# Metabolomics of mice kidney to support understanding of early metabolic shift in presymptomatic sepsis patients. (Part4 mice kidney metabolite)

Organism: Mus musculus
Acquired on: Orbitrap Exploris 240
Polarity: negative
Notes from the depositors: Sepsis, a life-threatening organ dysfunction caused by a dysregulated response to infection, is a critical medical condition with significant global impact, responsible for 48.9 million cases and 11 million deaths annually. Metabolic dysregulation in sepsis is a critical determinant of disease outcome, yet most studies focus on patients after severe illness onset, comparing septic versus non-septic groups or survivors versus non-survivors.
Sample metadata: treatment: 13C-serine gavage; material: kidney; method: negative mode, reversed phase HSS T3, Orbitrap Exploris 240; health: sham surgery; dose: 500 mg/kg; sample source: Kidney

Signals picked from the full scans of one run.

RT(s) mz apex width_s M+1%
275 250.922 1.2e5 5 -
275 286.928 1.0e5 4 -
275 248.904 7.4e4 4 -
275 258.146 1.7e5 3 -
277 306.058 3.1e5 3 -
277 231.135 2.7e5 3 12
277 289.068 2.6e5 3 -
277 359.109 1.6e5 2 -
277 403.904 1.4e5 3 -
277 405.901 1.3e5 3 23
277 359.031 9.2e4 3 -
277 407.052 8.6e4 2 -
277 342.987 8.0e4 3 -
277 371.920 7.3e4 3 -
277 445.944 7.1e4 3 -
277 115.040 2.5e5 4 8
277 219.081 1.8e5 3 -
277 305.968 8.1e4 5 -
277 295.939 7.2e4 5 -
277 240.913 5.4e4 3 -
278 158.925 1.9e5 3 -
278 79.957 4.8e4 3 -
278 250.941 3.9e4 4 -
279 279.995 4.5e4 3 -
279 344.031 4.0e4 3 -
280 336.168 3.1e5 4 13
280 286.888 6.0e4 3 -
280 250.911 4.7e4 3 -
280 288.885 4.0e4 3 -
281 652.343 2.6e5 3 32
281 159.030 9.0e4 5 -
281 339.929 7.1e4 4 -
281 349.958 7.0e4 3 -
281 329.900 5.1e4 3 -
281 265.890 4.2e4 11 -
283 178.880 3.9e4 13 -
284 258.182 3.0e5 3 -
284 157.872 2.0e5 27 -
284 159.869 5.1e4 26 -
284 134.865 3.2e5 27 -
